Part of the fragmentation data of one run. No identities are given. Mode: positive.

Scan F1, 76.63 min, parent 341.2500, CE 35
mz 109.0084, I 26;
mz 121.0732, I 28;
mz 135.0381, I 41;
mz 149.0594, I 24;
mz 160.9992, I 25;
mz 247.2133, I 50;
mz 305.2589, I 30;
mz 323.1843, I 999

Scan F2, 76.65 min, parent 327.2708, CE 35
mz 138.9972, I 38;
mz 174.8872, I 184;
mz 177.0068, I 62;
mz 183.2127, I 64;
mz 187.1804, I 83;
mz 195.0252, I 61;
mz 196.9106, I 86;
mz 199.0937, I 42;
mz 239.0711, I 41;
mz 251.0119, I 350;
mz 252.8950, I 739;
mz 255.1241, I 252;
mz 266.9268, I 78;
mz 283.1483, I 93;
mz 293.1457, I 64;
mz 297.1808, I 119;
mz 311.2013, I 999;
mz 312.1233, I 100

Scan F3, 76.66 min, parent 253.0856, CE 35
mz 97.0689, I 21;
mz 106.9095, I 31;
mz 128.9184, I 150;
mz 151.0378, I 999;
mz 152.1248, I 61;
mz 169.1328, I 31;
mz 177.0717, I 32;
mz 179.0663, I 84;
mz 182.0437, I 21;
mz 185.0567, I 40;
mz 197.1221, I 93;
mz 207.1434, I 43;
mz 209.2457, I 27;
mz 217.2439, I 67;
mz 225.1565, I 159;
mz 235.1921, I 186;
mz 238.1510, I 174

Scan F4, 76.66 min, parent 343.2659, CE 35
mz 307.3120, I 47;
mz 325.2434, I 999

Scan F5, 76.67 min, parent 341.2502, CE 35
mz 121.0175, I 33;
mz 135.0797, I 39;
mz 147.0085, I 21;
mz 247.2310, I 41;
mz 305.2404, I 34;
mz 323.2127, I 999

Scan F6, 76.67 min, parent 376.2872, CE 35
mz 126.9840, I 219;
mz 149.0139, I 84;
mz 156.9554, I 102;
mz 270.0880, I 84;
mz 272.3114, I 110;
mz 287.2710, I 84;
mz 300.1573, I 160;
mz 304.1841, I 88;
mz 313.0089, I 80;
mz 319.3065, I 122;
mz 326.8886, I 144;
mz 330.2647, I 141;
mz 333.2877, I 98;
mz 335.1759, I 150;
mz 340.3858, I 91;
mz 341.2130, I 335;
mz 358.2962, I 999;
mz 359.3077, I 736

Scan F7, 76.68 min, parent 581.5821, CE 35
mz 253.0000, I 232;
mz 263.1229, I 373;
mz 295.0997, I 220;
mz 297.1980, I 186;
mz 323.1486, I 255;
mz 363.2852, I 218;
mz 367.3125, I 355;
mz 393.1744, I 303;
mz 409.1285, I 750;
mz 436.8585, I 211;
mz 507.3655, I 186;
mz 521.3378, I 739;
mz 523.3148, I 333;
mz 535.4921, I 456;
mz 539.4729, I 204;
mz 545.6992, I 277;
mz 563.3389, I 999;
mz 564.1004, I 873

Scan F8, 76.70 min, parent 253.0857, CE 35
mz 103.0299, I 28;
mz 128.9568, I 103;
mz 138.0931, I 27;
mz 151.0587, I 999;
mz 164.9808, I 34;
mz 167.0363, I 61;
mz 169.0423, I 58;
mz 177.0073, I 45;
mz 179.0419, I 61;
mz 185.1371, I 77;
mz 192.9989, I 42;
mz 195.1005, I 41;
mz 197.1625, I 103;
mz 207.1331, I 29;
mz 217.0955, I 84;
mz 225.1302, I 131;
mz 235.0501, I 268;
mz 238.0666, I 161

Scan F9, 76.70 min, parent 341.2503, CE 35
mz 120.9721, I 24;
mz 123.0682, I 23;
mz 135.0315, I 31;
mz 173.0249, I 21;
mz 247.2437, I 40;
mz 305.2188, I 36;
mz 323.2737, I 999

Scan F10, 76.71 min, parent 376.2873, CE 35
mz 112.9914, I 343;
mz 153.1605, I 315;
mz 168.9362, I 397;
mz 184.8020, I 414;
mz 195.1087, I 262;
mz 203.2290, I 285;
mz 251.1715, I 440;
mz 280.3488, I 332;
mz 280.9805, I 295;
mz 319.0416, I 276;
mz 329.8273, I 367;
mz 330.9784, I 384;
mz 341.2643, I 398;
mz 345.2261, I 622;
mz 357.8725, I 290;
mz 358.6524, I 999;
mz 359.3719, I 487;
mz 366.3758, I 310

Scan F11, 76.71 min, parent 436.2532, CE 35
mz 169.0862, I 72;
mz 271.3400, I 114;
mz 273.2783, I 101;
mz 293.1935, I 74;
mz 318.2277, I 168;
mz 321.0446, I 81;
mz 332.2297, I 77;
mz 362.3735, I 172;
mz 371.2287, I 153;
mz 374.2430, I 116;
mz 386.7284, I 130;
mz 387.3549, I 68;
mz 391.1308, I 155;
mz 392.1385, I 290;
mz 399.3434, I 326;
mz 418.1082, I 999;
mz 419.2723, I 195;
mz 426.5089, I 169

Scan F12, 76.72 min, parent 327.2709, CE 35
mz 136.9587, I 44;
mz 174.9020, I 178;
mz 181.0279, I 52;
mz 186.9921, I 44;
mz 209.0389, I 33;
mz 220.9662, I 33;
mz 229.0979, I 34;
mz 237.1414, I 44;
mz 249.1775, I 49;
mz 250.9474, I 532;
mz 252.9570, I 939;
mz 255.0958, I 125;
mz 267.2836, I 35;
mz 288.0184, I 45;
mz 293.1562, I 66;
mz 297.3372, I 76;
mz 311.2476, I 999;
mz 312.2559, I 109

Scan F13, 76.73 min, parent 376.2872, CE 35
mz 129.0766, I 131;
mz 142.9539, I 115;
mz 175.2129, I 159;
mz 185.0797, I 198;
mz 192.0672, I 127;
mz 241.2467, I 261;
mz 244.9199, I 117;
mz 255.2268, I 274;
mz 258.2174, I 258;
mz 287.0529, I 124;
mz 311.0716, I 154;
mz 317.1820, I 227;
mz 325.2550, I 198;
mz 326.9916, I 451;
mz 341.1422, I 586;
mz 344.7705, I 125;
mz 358.2755, I 999;
mz 359.2171, I 805

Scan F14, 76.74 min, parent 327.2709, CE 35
mz 98.9147, I 57;
mz 137.1172, I 39;
mz 174.9230, I 126;
mz 176.9310, I 91;
mz 180.9883, I 93;
mz 183.0084, I 70;
mz 196.9601, I 77;
mz 250.9721, I 493;
mz 252.8707, I 830;
mz 255.1281, I 260;
mz 268.9808, I 61;
mz 282.9907, I 72;
mz 287.7762, I 37;
mz 293.2083, I 65;
mz 297.2800, I 87;
mz 301.2131, I 41;
mz 311.1448, I 999;
mz 312.1444, I 101

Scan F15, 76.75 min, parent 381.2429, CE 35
mz 177.0566, I 24;
mz 181.1135, I 20;
mz 235.1016, I 21;
mz 252.8572, I 24;
mz 259.1365, I 20;
mz 277.1837, I 30;
mz 281.3304, I 21;
mz 293.2607, I 39;
mz 321.2601, I 60;
mz 323.0592, I 60;
mz 325.1741, I 23;
mz 335.2016, I 31;
mz 340.0153, I 34;
mz 345.2352, I 25;
mz 363.2786, I 999;
mz 364.3239, I 27

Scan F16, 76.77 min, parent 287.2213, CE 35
mz 110.9947, I 138;
mz 124.9250, I 129;
mz 162.9112, I 57;
mz 174.9858, I 290;
mz 189.0215, I 76;
mz 223.0625, I 178;
mz 225.1306, I 228;
mz 227.0361, I 64;
mz 229.2635, I 168;
mz 231.1328, I 231;
mz 240.9075, I 92;
mz 245.0161, I 56;
mz 255.0786, I 999;
mz 259.2656, I 265;
mz 268.9674, I 635;
mz 269.9807, I 124;
mz 270.9004, I 49;
mz 278.3050, I 106

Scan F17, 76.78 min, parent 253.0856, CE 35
mz 95.0544, I 122;
mz 107.0887, I 66;
mz 108.9100, I 159;
mz 120.8516, I 85;
mz 129.1671, I 129;
mz 148.0520, I 98;
mz 151.0842, I 999;
mz 151.9810, I 906;
mz 153.1751, I 60;
mz 167.1607, I 77;
mz 180.1092, I 113;
mz 198.1784, I 63;
mz 208.0699, I 95;
mz 212.1105, I 88;
mz 226.1297, I 126;
mz 236.0390, I 572;
mz 237.1023, I 632;
mz 239.1935, I 154

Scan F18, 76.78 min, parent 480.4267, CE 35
mz 184.9840, I 606;
mz 193.1841, I 220;
mz 203.1938, I 150;
mz 269.0587, I 244;
mz 352.0677, I 211;
mz 380.0970, I 196;
mz 392.2535, I 168;
mz 406.3493, I 203;
mz 414.3688, I 140;
mz 418.4005, I 102;
mz 420.4700, I 99;
mz 423.8075, I 110;
mz 427.1765, I 101;
mz 442.3708, I 135;
mz 444.4361, I 202;
mz 445.0780, I 201;
mz 462.1526, I 999;
mz 463.0211, I 305

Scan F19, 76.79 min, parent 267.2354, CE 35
mz 81.0138, I 80;
mz 94.9613, I 77;
mz 109.1279, I 139;
mz 123.1119, I 143;
mz 165.2013, I 87;
mz 169.0636, I 135;
mz 179.1454, I 76;
mz 183.1699, I 73;
mz 203.1574, I 76;
mz 207.0931, I 64;
mz 209.1437, I 301;
mz 211.2103, I 98;
mz 223.2761, I 56;
mz 225.1846, I 100;
mz 231.2648, I 210;
mz 239.2218, I 71;
mz 249.1924, I 999;
mz 251.0905, I 167

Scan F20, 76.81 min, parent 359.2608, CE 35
mz 155.0794, I 20;
mz 211.2085, I 47;
mz 228.9781, I 46;
mz 251.1953, I 122;
mz 265.3244, I 45;
mz 287.0664, I 21;
mz 301.2443, I 53;
mz 303.2896, I 28;
mz 312.7752, I 38;
mz 315.0813, I 28;
mz 323.2816, I 77;
mz 327.7584, I 51;
mz 331.7617, I 42;
mz 341.2118, I 999;
mz 342.3495, I 63

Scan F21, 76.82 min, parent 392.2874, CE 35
mz 111.1007, I 55;
mz 112.9740, I 77;
mz 138.0538, I 42;
mz 148.9913, I 999;
mz 149.9347, I 367;
mz 167.1988, I 73;
mz 168.0716, I 180;
mz 169.1479, I 72;
mz 279.0673, I 197;
mz 279.8460, I 365;
mz 292.1274, I 55;
mz 298.2657, I 75;
mz 309.7766, I 65;
mz 326.9150, I 67;
mz 332.2783, I 79;
mz 342.9392, I 367;
mz 356.7001, I 40;
mz 374.3049, I 500

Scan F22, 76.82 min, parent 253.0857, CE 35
mz 96.9937, I 58;
mz 129.0398, I 60;
mz 150.9529, I 871;
mz 151.9410, I 999;
mz 153.0790, I 56;
mz 160.0256, I 50;
mz 169.1235, I 101;
mz 177.1485, I 66;
mz 193.9733, I 87;
mz 197.2291, I 101;
mz 198.2485, I 86;
mz 201.2551, I 52;
mz 208.2089, I 88;
mz 219.1673, I 51;
mz 235.1957, I 182;
mz 236.2535, I 621;
mz 237.1228, I 546;
mz 239.1484, I 351

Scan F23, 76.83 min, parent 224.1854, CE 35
mz 178.0709, I 63;
mz 182.9181, I 999;
mz 200.8483, I 45;
mz 207.1636, I 424;
mz 208.1060, I 51

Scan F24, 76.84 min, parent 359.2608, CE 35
mz 133.0468, I 61;
mz 166.0367, I 25;
mz 180.9370, I 26;
mz 217.0169, I 24;
mz 247.1894, I 28;
mz 253.2344, I 27;
mz 265.2592, I 99;
mz 270.9767, I 57;
mz 285.1326, I 20;
mz 315.0880, I 62;
mz 316.1280, I 25;
mz 323.1988, I 126;
mz 329.2083, I 28;
mz 331.0229, I 34;
mz 333.0838, I 25;
mz 340.2695, I 62;
mz 341.1960, I 999

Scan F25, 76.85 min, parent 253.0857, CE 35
mz 95.1120, I 105;
mz 147.8550, I 90;
mz 151.0147, I 999;
mz 151.9421, I 975;
mz 153.1301, I 101;
mz 166.0298, I 80;
mz 180.1164, I 117;
mz 181.1712, I 123;
mz 183.0052, I 118;
mz 193.1957, I 94;
mz 201.2064, I 168;
mz 218.1648, I 322;
mz 225.1718, I 107;
mz 226.0754, I 471;
mz 236.2127, I 663;
mz 237.2121, I 465;
mz 239.1568, I 483;
mz 245.1509, I 155

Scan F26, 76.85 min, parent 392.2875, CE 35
mz 148.9291, I 999;
mz 150.0521, I 311;
mz 166.9423, I 231;
mz 167.8430, I 41;
mz 245.2053, I 40;
mz 258.8590, I 37;
mz 259.9000, I 68;
mz 272.9779, I 89;
mz 278.9475, I 120;
mz 279.9986, I 228;
mz 307.3497, I 39;
mz 332.3303, I 109;
mz 341.2220, I 63;
mz 343.2147, I 112;
mz 357.2387, I 124;
mz 361.3348, I 68;
mz 374.3066, I 267;
mz 375.1516, I 169

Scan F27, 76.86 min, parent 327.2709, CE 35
mz 95.1259, I 22;
mz 111.1283, I 23;
mz 142.9861, I 25;
mz 144.9774, I 24;
mz 155.0569, I 27;
mz 157.0459, I 21;
mz 174.7851, I 45;
mz 200.1566, I 43;
mz 228.1016, I 29;
mz 252.0895, I 110;
mz 282.3127, I 63;
mz 286.8680, I 20;
mz 292.3379, I 55;
mz 293.2397, I 37;
mz 297.1961, I 42;
mz 300.1099, I 29;
mz 310.1832, I 999;
mz 311.1615, I 156

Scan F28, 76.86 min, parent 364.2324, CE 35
mz 119.8962, I 111;
mz 121.1565, I 112;
mz 129.0463, I 164;
mz 163.2106, I 129;
mz 169.1775, I 200;
mz 187.1698, I 146;
mz 196.1813, I 157;
mz 209.1920, I 173;
mz 258.2430, I 193;
mz 283.3064, I 116;
mz 287.3590, I 173;
mz 304.3273, I 111;
mz 305.0011, I 324;
mz 306.2568, I 438;
mz 323.3074, I 219;
mz 346.3424, I 790;
mz 347.2778, I 999;
mz 355.2720, I 138

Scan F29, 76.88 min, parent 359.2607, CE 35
mz 149.0176, I 27;
mz 250.7879, I 35;
mz 265.0869, I 35;
mz 271.1139, I 61;
mz 283.1655, I 26;
mz 313.1362, I 40;
mz 315.1460, I 65;
mz 341.1466, I 999;
mz 344.1618, I 26

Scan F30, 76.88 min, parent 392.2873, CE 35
mz 148.9091, I 999;
mz 150.0351, I 505;
mz 166.9482, I 146;
mz 181.1290, I 48;
mz 215.0779, I 52;
mz 228.8269, I 89;
mz 239.2195, I 51;
mz 241.2237, I 49;
mz 267.1813, I 47;
mz 278.9139, I 124;
mz 279.9908, I 125;
mz 305.3480, I 71;
mz 343.0781, I 240;
mz 347.4217, I 56;
mz 363.8834, I 44;
mz 364.8144, I 70;
mz 374.1142, I 310;
mz 375.2428, I 149

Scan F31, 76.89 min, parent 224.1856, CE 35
mz 177.9678, I 55;
mz 182.9186, I 999;
mz 200.7957, I 53;
mz 207.0067, I 512;
mz 207.9468, I 44

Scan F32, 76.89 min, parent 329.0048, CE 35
mz 98.9573, I 40;
mz 174.9337, I 205;
mz 176.8434, I 108;
mz 183.1279, I 28;
mz 199.2169, I 33;
mz 214.0786, I 50;
mz 228.2410, I 49;
mz 249.1056, I 33;
mz 251.0616, I 421;
mz 252.8618, I 999;
mz 255.1472, I 72;
mz 282.1447, I 35;
mz 283.0836, I 32;
mz 288.0020, I 32;
mz 292.2861, I 65;
mz 297.2168, I 60;
mz 310.1751, I 660;
mz 311.1438, I 253

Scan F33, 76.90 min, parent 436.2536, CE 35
mz 131.0477, I 237;
mz 169.0862, I 239;
mz 179.1771, I 188;
mz 191.1365, I 191;
mz 284.0019, I 150;
mz 285.2012, I 171;
mz 289.1052, I 363;
mz 362.2375, I 231;
mz 373.4534, I 508;
mz 375.3214, I 326;
mz 376.4109, I 163;
mz 379.3252, I 300;
mz 384.9752, I 205;
mz 389.4396, I 137;
mz 390.0962, I 183;
mz 401.3057, I 141;
mz 417.8507, I 999;
mz 419.2466, I 710

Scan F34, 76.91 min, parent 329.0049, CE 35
mz 98.9166, I 43;
mz 129.0819, I 28;
mz 136.9676, I 38;
mz 144.0697, I 25;
mz 174.8802, I 232;
mz 176.9835, I 70;
mz 187.1349, I 26;
mz 200.1401, I 29;
mz 214.0729, I 28;
mz 228.0834, I 26;
mz 250.8321, I 545;
mz 252.9263, I 999;
mz 255.1694, I 93;
mz 282.2456, I 48;
mz 282.9869, I 29;
mz 297.2263, I 58;
mz 310.1749, I 737;
mz 311.3102, I 273

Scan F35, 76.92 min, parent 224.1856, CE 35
mz 178.0305, I 37;
mz 182.8821, I 999;
mz 200.8247, I 62;
mz 207.0910, I 550;
mz 208.0905, I 39

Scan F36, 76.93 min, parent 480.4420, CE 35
mz 162.8140, I 186;
mz 184.0717, I 101;
mz 209.1532, I 96;
mz 274.1313, I 121;
mz 309.7704, I 149;
mz 321.3637, I 134;
mz 349.3159, I 130;
mz 395.3585, I 147;
mz 417.2706, I 119;
mz 420.3441, I 131;
mz 422.1261, I 201;
mz 423.0652, I 263;
mz 434.4621, I 174;
mz 437.3196, I 142;
mz 444.3224, I 249;
mz 445.1451, I 343;
mz 462.4335, I 999;
mz 463.2387, I 622

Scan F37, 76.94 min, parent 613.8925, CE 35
mz 234.1997, I 267;
mz 287.2513, I 378;
mz 295.2783, I 297;
mz 295.9332, I 384;
mz 313.3070, I 266;
mz 325.1584, I 275;
mz 327.2474, I 549;
mz 329.2802, I 475;
mz 353.3050, I 477;
mz 367.3481, I 376;
mz 374.0366, I 386;
mz 421.3010, I 335;
mz 441.3491, I 312;
mz 483.3035, I 569;
mz 510.5334, I 297;
mz 553.4014, I 336;
mz 581.4879, I 287;
mz 595.2935, I 999

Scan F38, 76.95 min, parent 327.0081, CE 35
mz 122.9809, I 28;
mz 128.8736, I 54;
mz 143.0078, I 60;
mz 155.0868, I 42;
mz 157.1121, I 28;
mz 174.9640, I 199;
mz 213.1693, I 63;
mz 227.0236, I 57;
mz 249.1318, I 119;
mz 250.9733, I 999;
mz 267.1253, I 31;
mz 269.2168, I 41;
mz 270.2021, I 71;
mz 281.2732, I 44;
mz 285.8304, I 30;
mz 291.3378, I 46;
mz 308.6653, I 159;
mz 309.3666, I 930

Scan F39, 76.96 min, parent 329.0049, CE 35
mz 98.9195, I 50;
mz 174.8792, I 207;
mz 176.9869, I 103;
mz 197.0360, I 24;
mz 199.0218, I 27;
mz 228.1810, I 42;
mz 250.8553, I 593;
mz 253.0281, I 999;
mz 255.1578, I 44;
mz 292.1084, I 22;
mz 293.1258, I 20;
mz 297.2058, I 45;
mz 310.1697, I 552;
mz 311.1501, I 193

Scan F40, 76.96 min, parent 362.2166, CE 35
mz 123.0489, I 189;
mz 138.1250, I 186;
mz 148.0862, I 274;
mz 156.9771, I 146;
mz 209.1481, I 427;
mz 249.2917, I 280;
mz 255.1176, I 795;
mz 260.2023, I 365;
mz 264.0585, I 181;
mz 267.1538, I 152;
mz 277.1705, I 476;
mz 302.2872, I 607;
mz 315.8861, I 195;
mz 321.6942, I 155;
mz 327.2690, I 656;
mz 330.8662, I 999;
mz 336.2538, I 180;
mz 353.1416, I 500

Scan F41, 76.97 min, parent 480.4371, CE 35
mz 180.1738, I 123;
mz 217.1499, I 149;
mz 226.2182, I 115;
mz 235.2539, I 261;
mz 293.0709, I 123;
mz 317.0880, I 153;
mz 343.3468, I 243;
mz 364.3060, I 127;
mz 387.2194, I 108;
mz 391.0315, I 382;
mz 399.2528, I 166;
mz 416.9613, I 190;
mz 420.2146, I 323;
mz 435.2632, I 115;
mz 444.0324, I 123;
mz 444.9988, I 511;
mz 462.2583, I 860;
mz 463.1081, I 999

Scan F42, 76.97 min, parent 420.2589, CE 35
mz 123.0876, I 136;
mz 195.0744, I 179;
mz 205.2006, I 88;
mz 271.3089, I 99;
mz 283.3102, I 91;
mz 320.2607, I 140;
mz 331.0379, I 126;
mz 332.2084, I 85;
mz 353.2076, I 90;
mz 357.1888, I 85;
mz 359.3879, I 83;
mz 362.3609, I 182;
mz 374.3488, I 197;
mz 384.9184, I 78;
mz 385.9398, I 148;
mz 401.4523, I 249;
mz 402.3438, I 999;
mz 403.1379, I 176

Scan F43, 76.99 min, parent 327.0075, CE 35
mz 97.0238, I 25;
mz 98.9891, I 37;
mz 108.9957, I 27;
mz 129.0557, I 61;
mz 143.0594, I 59;
mz 155.1188, I 33;
mz 168.9779, I 21;
mz 174.9239, I 138;
mz 213.0862, I 60;
mz 227.1854, I 78;
mz 249.2758, I 71;
mz 250.8997, I 979;
mz 253.2958, I 24;
mz 269.2102, I 38;
mz 270.2614, I 67;
mz 281.3258, I 28;
mz 291.1566, I 59;
mz 309.2116, I 999

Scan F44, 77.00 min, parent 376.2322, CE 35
mz 113.0706, I 112;
mz 131.9393, I 82;
mz 182.8872, I 143;
mz 195.1267, I 179;
mz 207.2437, I 98;
mz 210.8094, I 62;
mz 219.0472, I 81;
mz 241.2010, I 142;
mz 255.2537, I 999;
mz 260.2846, I 110;
mz 277.8076, I 102;
mz 301.2827, I 131;
mz 332.2693, I 148;
mz 341.2940, I 666;
mz 345.1035, I 112;
mz 357.9201, I 866;
mz 358.7692, I 510;
mz 359.4220, I 177

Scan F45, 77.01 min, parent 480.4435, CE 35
mz 153.1536, I 100;
mz 155.1343, I 95;
mz 165.9942, I 108;
mz 263.2524, I 116;
mz 283.0824, I 151;
mz 284.0997, I 116;
mz 285.1273, I 145;
mz 313.9340, I 116;
mz 348.1218, I 183;
mz 369.4054, I 209;
mz 390.3211, I 155;
mz 393.2292, I 143;
mz 406.3206, I 280;
mz 420.0876, I 163;
mz 437.5059, I 90;
mz 444.6814, I 273;
mz 462.3380, I 999;
mz 463.2772, I 389

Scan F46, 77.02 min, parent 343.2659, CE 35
mz 247.2004, I 21;
mz 307.3224, I 31;
mz 325.2471, I 999

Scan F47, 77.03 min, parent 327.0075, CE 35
mz 98.9305, I 45;
mz 110.9769, I 21;
mz 128.9491, I 46;
mz 143.0006, I 34;
mz 155.0964, I 22;
mz 169.1863, I 27;
mz 174.9380, I 189;
mz 213.1840, I 37;
mz 215.0452, I 25;
mz 227.0724, I 52;
mz 249.2414, I 71;
mz 250.9841, I 999;
mz 267.1826, I 28;
mz 269.1833, I 22;
mz 270.2813, I 42;
mz 281.1820, I 27;
mz 291.3268, I 37;
mz 309.1385, I 839

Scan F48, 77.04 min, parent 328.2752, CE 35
mz 108.9536, I 33;
mz 129.9987, I 28;
mz 144.0886, I 31;
mz 155.1765, I 25;
mz 174.9359, I 59;
mz 176.1144, I 29;
mz 183.0067, I 27;
mz 214.1261, I 34;
mz 250.7807, I 174;
mz 251.9451, I 284;
mz 279.2774, I 41;
mz 282.1654, I 70;
mz 286.9366, I 29;
mz 292.2400, I 94;
mz 293.1915, I 53;
mz 297.0631, I 48;
mz 310.2261, I 999;
mz 311.1236, I 111

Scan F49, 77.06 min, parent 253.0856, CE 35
mz 122.8350, I 58;
mz 128.9670, I 71;
mz 137.0645, I 24;
mz 140.9932, I 29;
mz 151.0137, I 999;
mz 151.9821, I 31;
mz 167.0790, I 36;
mz 177.1238, I 54;
mz 179.1474, I 34;
mz 183.0665, I 26;
mz 184.8920, I 24;
mz 194.9151, I 47;
mz 196.9776, I 91;
mz 211.2278, I 34;
mz 217.2143, I 76;
mz 225.1848, I 137;
mz 235.1603, I 185;
mz 238.0428, I 151

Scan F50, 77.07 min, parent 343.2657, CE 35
mz 307.2943, I 36;
mz 325.2083, I 999

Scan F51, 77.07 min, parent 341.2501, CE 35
mz 121.1328, I 32;
mz 135.1457, I 36;
mz 149.0115, I 23;
mz 245.2000, I 20;
mz 247.2854, I 45;
mz 305.2131, I 42;
mz 323.2331, I 999

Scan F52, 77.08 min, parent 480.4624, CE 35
mz 177.9893, I 164;
mz 179.9703, I 164;
mz 294.1111, I 145;
mz 297.1028, I 175;
mz 308.2772, I 135;
mz 365.1291, I 400;
mz 371.0616, I 151;
mz 378.8974, I 173;
mz 411.2254, I 175;
mz 420.4766, I 379;
mz 421.3187, I 199;
mz 434.2189, I 143;
mz 435.1037, I 123;
mz 444.3751, I 230;
mz 445.1817, I 155;
mz 452.8199, I 150;
mz 462.0829, I 999;
mz 463.0959, I 533

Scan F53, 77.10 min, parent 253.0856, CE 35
mz 95.0581, I 24;
mz 102.9945, I 24;
mz 122.9491, I 57;
mz 129.0119, I 146;
mz 150.9859, I 999;
mz 152.1331, I 41;
mz 169.1194, I 34;
mz 175.0293, I 70;
mz 177.0363, I 45;
mz 179.2015, I 44;
mz 183.1124, I 29;
mz 195.1702, I 75;
mz 207.2324, I 34;
mz 211.0893, I 50;
mz 217.0140, I 65;
mz 225.0950, I 191;
mz 235.1290, I 379;
mz 238.1528, I 160

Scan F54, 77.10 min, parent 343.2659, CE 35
mz 307.2291, I 36;
mz 325.2375, I 999

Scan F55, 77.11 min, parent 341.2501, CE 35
mz 121.0320, I 36;
mz 135.1148, I 45;
mz 147.0881, I 25;
mz 149.0199, I 28;
mz 217.0302, I 21;
mz 305.1619, I 44;
mz 323.2048, I 999

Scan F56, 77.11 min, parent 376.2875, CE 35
mz 142.9926, I 77;
mz 148.0096, I 40;
mz 182.8998, I 56;
mz 237.2665, I 35;
mz 247.1731, I 128;
mz 255.3032, I 999;
mz 263.0854, I 68;
mz 313.0977, I 68;
mz 316.1163, I 82;
mz 330.1719, I 80;
mz 331.3195, I 55;
mz 334.2380, I 54;
mz 341.2948, I 274;
mz 345.1505, I 219;
mz 358.1786, I 285;
mz 359.1315, I 614;
mz 366.3539, I 61;
mz 368.1253, I 172

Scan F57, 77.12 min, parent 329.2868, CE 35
mz 174.8846, I 203;
mz 176.9414, I 115;
mz 250.8450, I 496;
mz 252.8979, I 999;
mz 255.0874, I 33;
mz 311.1083, I 172

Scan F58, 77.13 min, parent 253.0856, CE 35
mz 109.0205, I 26;
mz 128.9527, I 117;
mz 151.0408, I 999;
mz 151.9406, I 44;
mz 154.0083, I 21;
mz 161.1637, I 23;
mz 167.0853, I 26;
mz 174.8956, I 46;
mz 177.0703, I 30;
mz 179.1472, I 48;
mz 191.0254, I 20;
mz 195.1022, I 50;
mz 197.0646, I 46;
mz 207.0744, I 28;
mz 217.1798, I 84;
mz 225.2101, I 82;
mz 238.1572, I 171

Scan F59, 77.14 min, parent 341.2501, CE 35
mz 108.9844, I 24;
mz 120.9890, I 31;
mz 122.9110, I 22;
mz 135.0953, I 42;
mz 147.0231, I 24;
mz 247.2336, I 48;
mz 305.2384, I 29;
mz 323.2529, I 999

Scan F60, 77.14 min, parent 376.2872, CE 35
mz 123.0796, I 167;
mz 124.9930, I 110;
mz 229.0085, I 154;
mz 232.2643, I 188;
mz 245.9630, I 133;
mz 259.2525, I 96;
mz 276.2039, I 87;
mz 287.9550, I 152;
mz 291.3174, I 122;
mz 299.3722, I 180;
mz 301.0855, I 171;
mz 312.8176, I 232;
mz 318.3008, I 165;
mz 331.1294, I 119;
mz 334.8978, I 114;
mz 344.9118, I 262;
mz 358.1866, I 999;
mz 359.1211, I 731

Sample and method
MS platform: LTQ-FT (Thermo Fisher Scientific)
Sample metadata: blank injection
Project: LC-MS analysis of parsley
